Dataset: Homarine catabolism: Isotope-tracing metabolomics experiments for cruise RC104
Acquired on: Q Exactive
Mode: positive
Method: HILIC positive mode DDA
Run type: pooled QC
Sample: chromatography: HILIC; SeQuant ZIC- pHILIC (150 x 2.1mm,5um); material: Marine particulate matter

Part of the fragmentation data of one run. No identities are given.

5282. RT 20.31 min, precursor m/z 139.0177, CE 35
56.966; 999 | 116.002; 232 | 97.992; 224 | 134.012; 134 | 63.991; 89 |
125.968; 88 | 86.876; 83 | 64.930; 83

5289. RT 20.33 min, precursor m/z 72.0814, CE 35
72.081; 999 | 55.055; 147 | 57.058; 52 | 56.050; 6

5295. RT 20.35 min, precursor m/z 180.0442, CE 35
153.009; 999 | 134.999; 837 | 176.025; 478 | 158.015; 329 | 116.988; 48

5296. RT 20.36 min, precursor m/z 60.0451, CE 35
60.045; 999 | 60.064; 276

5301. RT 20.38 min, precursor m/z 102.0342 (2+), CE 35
60.958; 999 | 97.008; 689 | 79.018; 634 | 56.966; 456 | 88.024; 377 |
74.061; 204 | 67.511; 165 | 74.097; 160 | 120.024; 116 | 90.526; 81

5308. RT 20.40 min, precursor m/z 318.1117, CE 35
313.106; 999 | 290.090; 756 | 295.096; 708 | 248.044; 543 | 254.033; 251 |
215.862; 197 | 270.064; 189 | 272.080; 181 | 288.074; 181 | 272.044; 174

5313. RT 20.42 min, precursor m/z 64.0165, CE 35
61.669; 999

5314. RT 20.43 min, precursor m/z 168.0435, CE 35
145.028; 999 | 102.022; 773 | 120.033; 665 | 163.038; 328 | 122.012; 312 |
140.022; 138 | 168.044; 89 | 84.012; 68 | 163.020; 60 | 125.038; 49

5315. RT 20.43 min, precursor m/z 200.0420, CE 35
177.026; 999 | 154.010; 701 | 136.000; 560 | 159.016; 537 | 150.977; 507 |
194.987; 438 | 132.966; 255 | 153.009; 240 | 176.980; 205 | 135.992; 169

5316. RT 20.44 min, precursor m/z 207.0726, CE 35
143.030; 999 | 100.025; 376 | 161.041; 369 | 198.970; 340 | 118.035; 311 |
179.005; 154 | 120.015; 140 | 123.874; 137 | 180.960; 131

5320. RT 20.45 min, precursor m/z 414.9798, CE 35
216.801; 999 | 119.086; 485 | 251.981; 418 | 301.978; 207 | 253.117; 198 |
332.098; 172 | 194.825; 165 | 338.930; 158 | 291.220; 153 | 66.932; 153

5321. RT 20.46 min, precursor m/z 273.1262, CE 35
208.967; 999 | 264.924; 530 | 197.238; 454 | 190.135; 397 | 120.097; 394 |
190.956; 368 | 132.105; 341

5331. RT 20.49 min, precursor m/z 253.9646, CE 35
212.938; 999 | 230.949; 971 | 248.946; 445 | 216.104; 206 | 253.965; 192 |
216.091; 85 | 86.960; 41 | 159.137; 38 | 239.029; 34 | 59.045; 30

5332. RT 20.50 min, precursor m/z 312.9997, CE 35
176.026; 999 | 91.055; 944 | 158.015; 548 | 149.023; 439 | 153.009; 395 |
304.916; 375 | 286.906; 351 | 199.042; 267 | 134.999; 261 | 181.030; 211

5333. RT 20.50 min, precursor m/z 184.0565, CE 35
137.997; 999 | 156.008; 990 | 161.041; 569 | 117.051; 501 | 179.024; 457 |
155.007; 416 | 136.046; 345 | 135.062; 339 | 118.035; 335 | 161.013; 296

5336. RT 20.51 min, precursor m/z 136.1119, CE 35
136.112; 999 | 121.089; 15

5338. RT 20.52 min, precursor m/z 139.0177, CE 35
56.966; 999 | 116.002; 340 | 134.012; 201 | 97.992; 139 | 111.092; 103 |
72.991; 78

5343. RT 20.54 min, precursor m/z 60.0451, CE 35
60.045; 999 | 60.064; 240

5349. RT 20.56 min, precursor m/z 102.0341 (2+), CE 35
60.958; 999 | 97.008; 565 | 56.966; 395 | 79.018; 390 | 88.024; 319 |
67.511; 197 | 74.097; 183 | 74.061; 155 | 120.024; 146 | 76.516; 100

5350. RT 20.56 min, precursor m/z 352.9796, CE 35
192.989; 999 | 216.006; 929 | 211.000; 781 | 234.015; 671 | 239.021; 537 |
326.886; 327 | 75.921; 217 | 157.931; 166 | 279.951; 162 | 237.258; 160

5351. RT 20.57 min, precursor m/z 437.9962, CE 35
274.960; 999 | 344.886; 238 | 63.076; 219 | 276.181; 216 | 78.021; 214 |
71.912; 212 | 83.062; 206 | 299.929; 205 | 280.075; 198 | 72.067; 198

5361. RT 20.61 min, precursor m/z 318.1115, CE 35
313.106; 999 | 295.096; 771 | 290.090; 751 | 248.043; 447 | 254.033; 247 |
270.064; 197 | 288.075; 145 | 230.033; 131 | 272.080; 126 | 272.043; 119

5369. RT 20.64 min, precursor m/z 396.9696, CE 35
216.005; 999 | 219.163; 942 | 192.990; 874 | 370.898; 536 | 326.887; 535 |
211.000; 475 | 239.021; 459 | 234.016; 401 | 369.329; 316 | 66.889; 291

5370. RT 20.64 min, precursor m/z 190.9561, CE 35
190.956; 999 | 117.074; 69 | 182.957; 45 | 116.071; 42 | 52.900; 39

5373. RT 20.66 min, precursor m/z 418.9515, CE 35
251.046; 999 | 296.025; 979 | 211.072; 979 | 180.102; 949 | 330.905; 945 |
249.162; 899 | 330.398; 899 | 114.083; 896 | 302.887; 873 | 213.867; 863

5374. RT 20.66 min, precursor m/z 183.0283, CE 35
155.007; 999 | 136.996; 827 | 178.023; 504 | 160.012; 302 | 118.986; 40 |
154.010; 39 | 183.028; 37 | 153.010; 37 | 136.000; 33 | 134.999; 31

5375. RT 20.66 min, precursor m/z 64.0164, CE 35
51.963; 999 | 57.113; 967 | 60.455; 956

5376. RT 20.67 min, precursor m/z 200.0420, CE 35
177.026; 999 | 159.016; 602 | 194.987; 560 | 154.010; 509 | 135.999; 363 |
150.976; 321 | 152.974; 206 | 132.966; 191 | 168.987; 157 | 177.018; 149

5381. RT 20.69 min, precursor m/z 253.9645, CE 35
230.949; 999 | 212.938; 907 | 214.154; 430 | 248.947; 422 | 253.965; 118 |
246.781; 31 | 161.027; 28 | 87.898; 28

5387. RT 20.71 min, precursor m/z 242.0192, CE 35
195.988; 999 | 214.008; 952 | 213.998; 697 | 218.967; 500 | 219.004; 417 |
237.015; 370 | 194.987; 229 | 212.998; 202 | 236.947; 186 | 236.968; 106

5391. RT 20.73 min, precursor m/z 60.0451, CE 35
60.045; 999 | 60.064; 209

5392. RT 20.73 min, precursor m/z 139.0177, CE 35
56.966; 999 | 116.002; 373 | 97.992; 266 | 134.012; 225 | 82.996; 132 |
91.892; 107 | 88.121; 104 | 112.118; 96 | 55.909; 88 | 53.004; 87

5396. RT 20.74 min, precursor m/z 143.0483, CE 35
120.024; 999 | 97.008; 240 | 137.998; 220 | 95.050; 199 | 118.035; 197 |
120.033; 180 | 138.034; 173 | 102.022; 156 | 136.046; 147 | 117.051; 98

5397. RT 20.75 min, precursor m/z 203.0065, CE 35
179.991; 999 | 198.002; 619 | 197.992; 396 | 128.954; 383 | 100.025; 369 |
118.035; 326 | 174.985; 291 | 179.981; 276 | 156.974; 272 | 161.096; 241

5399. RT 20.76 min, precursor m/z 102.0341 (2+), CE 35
60.958; 999 | 97.008; 567 | 79.018; 547 | 88.024; 433 | 56.966; 402 |
74.097; 244 | 74.061; 199 | 67.511; 144 | 120.024; 128 | 58.066; 110

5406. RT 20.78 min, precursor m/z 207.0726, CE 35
143.030; 999 | 161.041; 393 | 100.025; 268 | 198.971; 214 | 118.035; 158 |
65.977; 140 | 67.969; 138

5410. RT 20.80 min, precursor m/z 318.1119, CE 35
313.106; 999 | 290.090; 765 | 295.096; 727 | 248.044; 439 | 254.033; 241 |
272.080; 212 | 215.118; 201 | 270.064; 196 | 288.075; 168 | 272.043; 139

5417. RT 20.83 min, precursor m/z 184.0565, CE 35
156.008; 999 | 137.997; 929 | 161.041; 663 | 179.024; 599 | 117.051; 407 |
155.007; 374 | 118.035; 345 | 135.062; 341 | 161.013; 297 | 136.996; 286

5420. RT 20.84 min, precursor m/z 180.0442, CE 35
153.009; 999 | 134.999; 901 | 176.025; 528 | 158.015; 337 | 116.989; 53

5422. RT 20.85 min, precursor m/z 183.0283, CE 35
155.007; 999 | 136.996; 807 | 178.023; 482 | 160.012; 295 | 154.010; 42 |
118.986; 36 | 153.009; 34 | 136.000; 33 | 183.028; 31 | 135.992; 26

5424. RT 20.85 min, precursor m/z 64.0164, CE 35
53.458; 999 | 59.414; 939 | 50.043; 939 | 52.763; 792

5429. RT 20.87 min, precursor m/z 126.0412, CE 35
102.022; 999 | 101.025; 786 | 120.033; 764 | 121.015; 721 | 103.026; 687 |
121.036; 563 | 119.036; 386 | 120.014; 137 | 85.051; 122 | 74.905; 105

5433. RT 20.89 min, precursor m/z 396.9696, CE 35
192.989; 999 | 216.006; 886 | 326.885; 510 | 370.898; 374 | 211.000; 365 |
75.952; 272 | 249.910; 267 | 252.857; 264 | 118.896; 245 | 184.914; 233

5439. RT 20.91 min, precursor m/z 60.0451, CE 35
60.045; 999 | 60.064; 187

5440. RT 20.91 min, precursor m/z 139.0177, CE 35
56.966; 999 | 116.002; 299 | 134.012; 184 | 97.992; 157 | 82.941; 88 |
71.907; 78

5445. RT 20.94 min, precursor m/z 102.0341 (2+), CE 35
60.958; 999 | 97.008; 718 | 79.019; 457 | 56.966; 437 | 88.024; 403 |
67.511; 224 | 74.061; 186 | 74.097; 181 | 120.024; 163 | 76.516; 138

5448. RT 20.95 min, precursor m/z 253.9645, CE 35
230.949; 999 | 212.938; 872 | 248.947; 351 | 253.964; 105 | 231.951; 35 |
53.036; 30 | 86.052; 29 | 75.050; 26

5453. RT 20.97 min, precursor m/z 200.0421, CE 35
177.026; 999 | 154.010; 674 | 159.016; 595 | 136.000; 559 | 150.976; 385 |
194.987; 361 | 176.980; 207 | 152.974; 200 | 132.966; 189 | 134.013; 188

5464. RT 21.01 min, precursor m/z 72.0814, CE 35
72.081; 999 | 55.055; 173 | 57.058; 57

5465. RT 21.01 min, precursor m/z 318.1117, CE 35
313.106; 999 | 290.090; 807 | 295.096; 733 | 248.044; 413 | 254.033; 217 |
270.064; 196 | 272.079; 168 | 288.075; 167 | 272.043; 162 | 230.033; 139

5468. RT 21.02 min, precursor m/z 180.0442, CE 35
153.009; 999 | 134.999; 898 | 176.025; 505 | 158.015; 334 | 116.988; 52

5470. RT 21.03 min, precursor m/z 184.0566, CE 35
156.008; 999 | 137.997; 946 | 161.041; 697 | 179.024; 574 | 117.051; 553 |
155.007; 474 | 118.035; 392 | 135.061; 363 | 161.013; 355 | 136.045; 333

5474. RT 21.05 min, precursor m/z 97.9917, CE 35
56.966; 999

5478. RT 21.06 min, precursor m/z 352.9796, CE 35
192.989; 999 | 216.005; 790 | 211.000; 751 | 234.016; 490 | 326.885; 383 |
239.022; 242 | 215.273; 216 | 227.021; 206 | 72.015; 176 | 166.843; 169

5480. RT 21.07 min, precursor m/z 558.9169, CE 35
214.088; 999 | 214.075; 592 | 380.957; 198 | 289.927; 171 | 272.759; 132 |
264.163; 128 | 344.013; 104 | 64.907; 101 | 169.055; 100

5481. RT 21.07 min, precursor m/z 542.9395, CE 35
218.990; 999 | 250.979; 678 | 219.002; 528 | 291.960; 443 | 244.147; 394 |
83.014; 380 | 351.792; 373 | 153.849; 362 | 195.956; 350 | 342.772; 348

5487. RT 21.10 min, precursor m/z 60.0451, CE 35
60.045; 999 | 60.064; 154

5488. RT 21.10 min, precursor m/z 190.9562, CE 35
190.956; 999 | 56.069; 37 | 58.014; 34 | 60.060; 30

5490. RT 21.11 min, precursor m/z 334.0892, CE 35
288.057; 999 | 306.068; 712 | 311.073; 111 | 286.042; 85 | 270.046; 73 |
304.052; 67 | 227.036; 43 | 183.117; 34

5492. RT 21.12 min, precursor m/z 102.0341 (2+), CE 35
60.958; 999 | 97.008; 784 | 79.018; 739 | 56.966; 443 | 88.024; 435 |
74.097; 244 | 67.511; 209 | 74.061; 178 | 76.516; 169 | 120.024; 153

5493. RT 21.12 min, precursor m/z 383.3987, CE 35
266.957; 999 | 290.924; 345 | 308.936; 306 | 193.134; 261 | 334.916; 260 |
334.892; 256 | 289.972; 250 | 267.958; 249 | 336.266; 234 | 292.935; 232

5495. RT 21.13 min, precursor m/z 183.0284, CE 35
155.007; 999 | 136.996; 851 | 178.023; 491 | 160.012; 322 | 154.010; 43 |
136.000; 42 | 153.009; 41 | 118.986; 41 | 183.028; 29 | 134.999; 27

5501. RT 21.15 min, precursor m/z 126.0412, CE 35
102.022; 999 | 121.015; 834 | 120.033; 821 | 103.026; 802 | 101.025; 700 |
121.036; 587 | 119.036; 500 | 85.051; 199 | 120.015; 157 | 103.020; 126

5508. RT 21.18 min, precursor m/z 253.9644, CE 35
230.949; 999 | 212.938; 903 | 248.947; 396 | 253.964; 138 | 227.008; 49 |
157.867; 31 | 116.113; 30 | 234.025; 27 | 193.881; 27 | 155.960; 26

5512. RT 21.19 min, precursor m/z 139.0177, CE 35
56.966; 999 | 97.992; 385 | 134.012; 246 | 116.002; 188 | 83.994; 97 |
124.919; 95 | 128.041; 91 | 110.021; 90 | 62.078; 81 | 85.075; 75

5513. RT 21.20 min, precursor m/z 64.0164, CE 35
59.736; 999 | 57.327; 911 | 60.924; 861 | 61.848; 828

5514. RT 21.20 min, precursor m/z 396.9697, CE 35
192.990; 999 | 211.000; 726 | 370.898; 506 | 216.005; 430 | 234.016; 346 |
309.863; 248

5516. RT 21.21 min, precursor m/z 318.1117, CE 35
313.106; 999 | 290.090; 716 | 295.096; 713 | 248.043; 427 | 270.064; 200 |
254.033; 194 | 288.075; 193 | 230.033; 151 | 272.044; 144 | 272.080; 142

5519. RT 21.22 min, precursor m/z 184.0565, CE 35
156.008; 999 | 137.997; 925 | 161.041; 714 | 179.024; 546 | 117.051; 480 |
135.061; 449 | 155.007; 421 | 118.035; 400 | 136.045; 381 | 179.051; 339

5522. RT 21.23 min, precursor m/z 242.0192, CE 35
195.988; 999 | 213.999; 794 | 214.895; 625 | 219.004; 473 | 218.966; 433 |
237.015; 362 | 236.947; 177 | 194.987; 164 | 212.998; 153 | 236.968; 110

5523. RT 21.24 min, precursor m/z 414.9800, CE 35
119.086; 999 | 251.981; 893 | 244.995; 366 | 239.022; 355 | 318.987; 353 |
289.902; 303 | 50.018; 281

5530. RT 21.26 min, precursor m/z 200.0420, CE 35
177.026; 999 | 154.010; 682 | 159.016; 423 | 194.987; 393 | 136.000; 388 |
150.976; 333 | 176.980; 206 | 135.992; 175 | 134.963; 136 | 176.025; 133

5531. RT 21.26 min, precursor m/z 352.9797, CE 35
192.990; 999 | 211.000; 906 | 216.005; 609 | 234.016; 601 | 239.021; 343 |
326.883; 320 | 50.926; 178 | 215.972; 174 | 272.113; 162 | 91.039; 146

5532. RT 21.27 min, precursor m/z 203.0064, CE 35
179.991; 999 | 198.001; 835 | 100.025; 538 | 197.991; 514 | 174.985; 503 |
128.953; 445 | 156.975; 366 | 161.096; 323 | 118.035; 320 | 179.981; 298

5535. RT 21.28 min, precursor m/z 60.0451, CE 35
60.045; 999 | 60.064; 128

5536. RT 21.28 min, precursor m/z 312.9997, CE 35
91.055; 999 | 176.025; 792 | 158.015; 615 | 289.942; 464 | 304.916; 395 |
199.041; 376 | 153.009; 364 | 218.085; 307 | 149.023; 305 | 286.905; 291

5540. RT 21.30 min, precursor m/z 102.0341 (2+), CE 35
60.958; 999 | 97.008; 688 | 79.018; 599 | 56.966; 437 | 88.024; 313 |
74.097; 249 | 120.024; 193 | 67.511; 181 | 74.061; 145 | 76.516; 120

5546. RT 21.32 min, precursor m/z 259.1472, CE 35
212.976; 999 | 235.992; 899 | 212.988; 592 | 236.005; 346 | 212.962; 274 |
209.968; 254 | 230.932; 249 | 235.979; 197 | 246.035; 177 | 248.943; 158

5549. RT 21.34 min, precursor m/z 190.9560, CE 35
190.956; 999 | 148.112; 52 | 79.017; 42 | 57.901; 39 | 131.907; 39 |
93.048; 36 | 63.049; 36 | 145.072; 35

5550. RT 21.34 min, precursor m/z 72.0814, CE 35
72.081; 999 | 55.055; 160 | 57.058; 61 | 56.050; 5

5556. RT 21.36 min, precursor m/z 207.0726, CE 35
143.030; 999 | 161.041; 416 | 100.025; 346 | 198.971; 173 | 166.046; 157 |
118.035; 152 | 120.871; 150 | 135.123; 132 | 100.860; 129

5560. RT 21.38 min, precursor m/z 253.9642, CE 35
212.938; 999 | 230.949; 950 | 214.159; 484 | 248.947; 402 | 253.965; 124 |
226.759; 31 | 85.047; 28

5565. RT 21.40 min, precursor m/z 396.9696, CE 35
218.840; 999 | 192.989; 714 | 216.005; 645 | 211.000; 558 | 234.016; 485 |
326.887; 304 | 370.899; 303 | 239.021; 302 | 272.049; 274 | 394.313; 260

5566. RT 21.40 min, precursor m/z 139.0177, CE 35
56.966; 999 | 116.002; 338 | 97.992; 239 | 134.013; 149 | 99.953; 100 |
69.889; 99 | 109.978; 95 | 61.945; 94

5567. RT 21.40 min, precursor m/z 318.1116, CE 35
313.106; 999 | 295.096; 821 | 290.090; 760 | 248.043; 499 | 254.033; 262 |
270.064; 230 | 272.080; 195 | 288.074; 141 | 272.044; 128 | 219.017; 124

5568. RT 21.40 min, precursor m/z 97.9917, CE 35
56.966; 999

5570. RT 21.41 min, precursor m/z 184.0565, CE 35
156.008; 999 | 137.997; 884 | 161.041; 592 | 179.024; 439 | 117.051; 407 |
135.062; 384 | 136.997; 329 | 136.045; 304 | 155.007; 276 | 161.013; 248

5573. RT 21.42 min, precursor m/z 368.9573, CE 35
214.200; 999 | 208.967; 704 | 214.187; 691 | 231.983; 300 | 290.960; 296 |
252.978; 235 | 190.956; 211 | 272.962; 145 | 99.010; 143 | 275.993; 139

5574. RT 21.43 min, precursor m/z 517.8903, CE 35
468.382; 999 | 203.843; 962 | 505.441; 868 | 509.013; 846 | 141.177; 771

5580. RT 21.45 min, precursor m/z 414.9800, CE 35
119.086; 999 | 251.981; 514 | 344.884; 502 | 274.996; 390 | 362.896; 373 |
307.271; 349 | 145.120; 318 | 75.950; 307 | 315.241; 291 | 270.926; 272

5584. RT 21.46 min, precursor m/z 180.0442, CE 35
153.009; 999 | 134.999; 863 | 176.025; 499 | 158.015; 327 | 116.988; 62

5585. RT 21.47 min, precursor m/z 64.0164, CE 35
56.766; 999 | 51.407; 946 | 53.129; 931 | 51.392; 929

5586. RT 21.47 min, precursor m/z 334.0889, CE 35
288.057; 999 | 306.068; 686 | 311.073; 107 | 304.052; 101 | 286.042; 89 |
310.912; 67 | 270.047; 65 | 329.083; 63 | 65.887; 42 | 205.808; 40

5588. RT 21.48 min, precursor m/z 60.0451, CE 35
60.045; 999 | 60.067; 6 | 60.081; 6

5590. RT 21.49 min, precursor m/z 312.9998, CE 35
176.025; 999 | 91.055; 902 | 158.015; 750 | 134.999; 513 | 304.917; 475 |
289.940; 457 | 199.042; 425 | 286.906; 417 | 221.146; 351 | 149.023; 334

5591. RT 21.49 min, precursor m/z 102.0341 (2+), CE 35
60.958; 999 | 97.008; 609 | 79.018; 446 | 56.966; 355 | 88.024; 253 |
74.061; 191 | 74.097; 170 | 120.024; 144 | 67.511; 110 | 78.998; 71

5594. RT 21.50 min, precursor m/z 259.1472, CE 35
212.976; 999 | 235.992; 786 | 212.989; 726 | 212.962; 316 | 209.968; 282 |
236.004; 261 | 230.933; 230 | 235.971; 172 | 143.184; 164

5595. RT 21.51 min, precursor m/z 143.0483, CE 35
120.024; 999 | 136.046; 207 | 137.998; 142 | 138.034; 133 | 97.008; 126 |
95.050; 114 | 60.958; 96 | 118.035; 94 | 102.022; 92 | 82.948; 75

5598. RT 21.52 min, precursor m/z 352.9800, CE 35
192.989; 999 | 210.999; 841 | 216.005; 694 | 234.015; 655 | 326.886; 479 |
239.021; 473 | 132.057; 187 | 330.907; 177 | 55.006; 168 | 215.920; 159

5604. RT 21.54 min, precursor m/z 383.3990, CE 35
266.957; 999 | 248.947; 653 | 289.927; 450 | 290.924; 406 | 292.938; 406 |
267.959; 401 | 227.022; 377 | 158.869; 365 | 74.959; 335 | 218.168; 323

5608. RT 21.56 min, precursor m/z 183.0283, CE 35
155.007; 999 | 136.996; 779 | 178.023; 502 | 160.012; 308 | 154.010; 46 |
118.986; 32 | 153.009; 30 | 135.992; 30 | 183.028; 28 | 134.999; 25

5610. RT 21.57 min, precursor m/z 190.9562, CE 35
190.956; 999 | 117.074; 41 | 56.083; 38 | 114.110; 35 | 130.980; 33

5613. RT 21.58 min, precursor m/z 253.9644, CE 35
212.938; 999 | 230.949; 885 | 248.947; 391 | 215.856; 150 | 215.869; 123 |
253.964; 106 | 156.004; 31 | 66.933; 30 | 143.077; 30 | 55.973; 27

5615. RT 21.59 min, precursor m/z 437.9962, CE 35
274.959; 999 | 380.083; 242 | 66.980; 233 | 421.315; 222 | 83.112; 220 |
66.926; 212 | 72.894; 204 | 102.871; 204 | 98.034; 200 | 226.073; 195

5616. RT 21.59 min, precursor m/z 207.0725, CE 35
143.030; 999 | 100.025; 362 | 198.970; 239 | 118.035; 232 | 161.041; 186 |
50.035; 132

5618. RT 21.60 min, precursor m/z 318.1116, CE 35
313.106; 999 | 290.091; 704 | 295.096; 660 | 248.044; 399 | 254.033; 224 |
270.064; 212 | 215.067; 195 | 288.075; 179 | 272.080; 153 | 272.044; 124

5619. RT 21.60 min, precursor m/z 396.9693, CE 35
216.005; 999 | 192.989; 944 | 326.886; 700 | 211.000; 451 | 234.017; 416 |
239.020; 306 | 385.928; 296 | 380.001; 291 | 246.768; 288 | 111.146; 284

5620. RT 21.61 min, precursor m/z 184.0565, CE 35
156.008; 999 | 137.997; 884 | 161.041; 825 | 179.024; 490 | 117.051; 479 |
135.061; 461 | 136.045; 373 | 155.007; 371 | 161.013; 368 | 118.035; 362

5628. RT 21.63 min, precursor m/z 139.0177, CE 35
56.966; 999 | 97.992; 262 | 134.012; 198 | 116.002; 172 | 61.954; 88 |
64.947; 85 | 94.856; 79 | 107.924; 77 | 95.016; 74 | 67.907; 73

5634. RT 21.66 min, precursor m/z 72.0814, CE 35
72.081; 999 | 55.055; 155 | 57.058; 49

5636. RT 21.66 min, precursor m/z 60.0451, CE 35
60.045; 999 | 60.081; 8

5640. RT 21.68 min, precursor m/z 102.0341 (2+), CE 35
60.958; 999 | 97.008; 724 | 79.018; 509 | 56.966; 336 | 88.024; 279 |
120.024; 198 | 67.511; 188 | 74.097; 186 | 74.061; 175 | 76.516; 113

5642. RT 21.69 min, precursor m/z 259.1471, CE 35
235.992; 999 | 212.976; 952 | 212.989; 709 | 209.967; 346 | 236.004; 299 |
212.961; 285 | 230.932; 270 | 217.158; 243 | 253.980; 181 | 187.867; 170

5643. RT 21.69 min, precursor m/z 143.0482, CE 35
120.024; 999 | 137.998; 171 | 118.035; 159 | 120.032; 155 | 138.034; 137 |
136.046; 129 | 60.958; 129 | 97.008; 108 | 102.022; 98 | 95.050; 88

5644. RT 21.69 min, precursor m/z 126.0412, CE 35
102.022; 999 | 121.015; 920 | 101.025; 866 | 120.032; 835 | 103.026; 833 |
121.036; 718 | 119.036; 621 | 103.029; 199 | 84.960; 167 | 103.019; 161

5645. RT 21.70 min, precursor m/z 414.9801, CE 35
119.086; 999 | 251.981; 817 | 220.767; 667 | 344.884; 562 | 388.098; 336 |
394.186; 327 | 294.884; 265 | 146.099; 251

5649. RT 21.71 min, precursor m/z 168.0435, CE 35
145.028; 999 | 102.022; 859 | 120.033; 668 | 163.038; 405 | 122.012; 362 |
140.022; 158 | 168.043; 113 | 84.012; 80 | 143.049; 65 | 163.020; 61

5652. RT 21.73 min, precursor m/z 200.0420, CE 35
177.026; 999 | 159.016; 670 | 154.010; 640 | 194.987; 474 | 150.976; 433 |
136.000; 420 | 176.980; 234 | 132.966; 177 | 134.013; 144 | 177.018; 138
